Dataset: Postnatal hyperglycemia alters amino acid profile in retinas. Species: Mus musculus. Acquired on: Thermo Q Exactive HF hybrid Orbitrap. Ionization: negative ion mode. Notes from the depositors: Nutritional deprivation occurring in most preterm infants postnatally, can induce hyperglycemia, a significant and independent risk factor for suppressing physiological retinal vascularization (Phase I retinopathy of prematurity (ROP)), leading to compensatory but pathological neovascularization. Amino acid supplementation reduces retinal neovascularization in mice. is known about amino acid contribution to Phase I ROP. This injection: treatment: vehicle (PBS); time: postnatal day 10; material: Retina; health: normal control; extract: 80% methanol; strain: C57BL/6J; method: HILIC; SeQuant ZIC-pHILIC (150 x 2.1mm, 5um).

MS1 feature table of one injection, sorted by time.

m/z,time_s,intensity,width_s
149.0443,587,1.6e5,12
109.0395,587,6.9e4,20
103.0024,587,5.4e4,19
163.0614,587,4.0e4,5
148.0503,587,2.6e4,12
122.0347,587,2.1e4,6
186.0775,587,1.8e4,18
201.0871,589,4.8e4,13
132.0554,589,4.3e4,13
145.0508,589,3.8e4,9
131.0351,589,2.5e4,10
121.0507,589,1.9e4,17
150.0660,589,1.8e4,16
135.0562,590,3.9e4,11
191.0550,590,3.2e4,13
337.0885,590,2.1e4,12
246.9805,590,2.0e4,21
245.1135,590,2.0e4,8
437.0696,590,1.9e4,12
252.0653,591,4.8e4,22
267.0247,591,2.5e4,13
253.0922,591,2.0e4,20
257.0773,591,1.8e4,12
76.9688,593,1.2e5,241
145.0606,593,8.0e4,16
315.0929,593,7.2e4,11
325.0407,593,3.4e4,29
323.0786,593,3.0e4,9
357.0671,593,2.2e4,12
125.8990,594,1.1e5,24
164.0375,594,8.7e4,14
173.0921,594,3.9e4,15
308.9947,594,3.6e4,11
252.0541,594,3.0e4,16
157.0106,594,2.5e4,12
136.8619,594,2.3e4,7
125.8979,595,5.6e4,61
211.0385,595,5.3e4,22
166.9740,595,4.0e4,11
94.9963,595,3.1e4,8
194.9389,595,2.7e4,14
162.9589,597,5.1e4,12
228.9311,597,3.3e4,10
94.9628,597,3.3e4,8
184.9669,597,2.4e4,18
156.9419,597,2.4e4,17
153.0157,597,2.2e4,12
134.9720,597,2.1e4,16
134.8637,598,9.0e4,4
281.0267,598,7.3e4,14
320.0916,598,5.1e4,14
188.9383,598,4.4e4,11
123.0439,598,2.9e4,26
215.0543,598,2.0e4,8
127.8960,600,4.0e4,23
216.0354,600,3.2e4,24
94.9957,600,2.8e4,8
91.0387,600,2.2e4,15
171.8314,600,1.9e4,26
180.9251,601,3.6e4,10
226.9324,601,2.7e4,10
257.8186,601,2.2e4,10
255.8215,601,2.0e4,7
173.8298,602,2.7e4,8
178.8143,604,8.3e4,15
252.9348,604,5.3e4,15
176.8163,604,5.1e4,17
164.8350,604,3.1e4,21
180.8117,604,2.3e4,14
198.8913,604,2.2e4,10
132.9193,604,1.7e4,20
212.7849,605,1.5e5,18
260.7300,605,1.0e5,10
162.8379,605,8.6e4,18
218.7775,605,8.3e4,11
118.9170,605,7.6e4,18
262.7278,605,6.2e4,10
254.9327,605,5.0e4,17
94.9626,605,3.1e4,24
201.8011,605,1.8e4,22
195.8099,607,1.1e5,24
218.7769,607,8.9e4,14
258.7325,607,8.7e4,10
269.9614,607,7.8e4,14
271.9594,607,7.3e4,16
204.0327,607,5.3e4,14
256.7346,607,4.0e4,10
220.7757,607,3.7e4,16
224.9396,607,3.5e4,11
429.1258,608,1.2e5,17
138.8743,608,9.6e4,14
160.8409,608,8.7e4,18
74.9606,608,7.8e4,24
199.8040,608,7.5e4,24
332.8589,608,3.3e4,16
174.9057,608,3.3e4,11
288.9559,608,2.5e4,18
264.7258,608,2.2e4,10
255.8811,608,2.0e4,16
253.9662,608,1.8e4,10
136.8763,609,1.2e5,13
96.9512,609,1.2e5,6
182.8239,609,6.1e4,10
140.8713,609,3.6e4,16
176.9036,609,3.6e4,13
268.9297,609,3.4e4,14
270.9279,609,3.3e4,14
180.8259,609,3.2e4,11
332.0442,609,2.9e4,15
290.9540,609,2.7e4,16
330.8609,609,2.4e4,17
283.0293,609,2.3e4,11
253.8831,609,2.3e4,13
182.9869,609,2.2e4,18
76.9577,609,2.1e4,25
280.1033,609,1.9e4,16
255.9644,609,1.8e4,11
113.9877,609,1.8e4,35
188.0666,609,1.8e4,17
370.0138,611,1.2e5,10
465.1025,611,9.4e4,11
226.9338,611,8.0e4,10
180.9899,611,6.6e4,17
96.9209,611,5.4e4,17
161.0556,611,5.4e4,17
418.1117,611,5.2e4,11
98.9477,611,4.8e4,7
184.8218,611,2.8e4,13
329.9220,611,2.8e4,15
154.8795,611,2.7e4,15
462.0615,611,2.7e4,11
89.0080,611,2.6e4,33
156.9996,611,2.4e4,15
196.8327,611,2.4e4,10
211.9303,611,2.4e4,22
464.0590,611,2.4e4,11
135.8936,611,2.3e4,19
376.8657,611,2.1e4,13
108.9362,611,1.9e4,13
202.0824,611,1.8e4,24
130.9560,612,1.5e5,14
330.9183,612,1.3e5,11
206.0298,612,1.0e5,14
286.9115,612,9.2e4,20
150.8854,612,7.7e4,15
209.9334,612,6.7e4,18
132.9530,612,6.0e4,14
289.0692,612,4.2e4,11
208.8444,612,3.1e4,14
288.9085,612,2.9e4,20
270.7975,612,2.9e4,14
310.9272,612,2.6e4,12
232.9240,612,2.6e4,27
311.9115,612,2.4e4,14
266.8034,612,2.4e4,14
144.0007,612,2.0e4,18
246.0194,612,1.9e4,11
144.0052,612,1.8e4,20
248.0536,612,1.8e4,17
185.0212,612,1.8e4,14
287.9111,612,1.7e4,21
174.8261,614,1.0e5,19
136.8620,614,1.0e5,27
161.0080,614,1.0e5,15
152.8825,614,8.4e4,14
312.9078,614,8.4e4,13
246.0567,614,5.8e4,20
268.8005,614,5.3e4,14
152.8708,614,5.1e4,13
244.0223,614,4.9e4,14
158.0326,614,4.1e4,15
247.0033,614,3.8e4,19
118.9505,614,3.4e4,24
288.9924,614,3.2e4,13
154.8679,614,2.8e4,13
229.0546,614,2.8e4,22
212.8386,614,2.6e4,14
176.0553,614,2.5e4,15
100.9698,614,2.4e4,15
294.9929,614,2.4e4,9
420.1088,614,2.1e4,13
284.1247,614,2.0e4,30
260.9974,615,1.5e5,10
114.0296,615,1.4e5,15
245.0427,615,1.3e5,18
344.0749,615,9.8e4,10
245.0063,615,9.7e4,22
351.0569,615,7.7e4,11
242.0333,615,7.4e4,10
285.0450,615,7.1e4,11
248.0592,615,4.9e4,10
210.8414,615,4.4e4,15
321.0008,615,3.3e4,15
390.0225,615,3.3e4,8
175.0714,615,3.1e4,19
308.9302,615,2.7e4,12
319.0026,615,2.6e4,17
290.9904,615,2.6e4,13
89.0383,615,2.6e4,19
222.8617,615,2.5e4,17
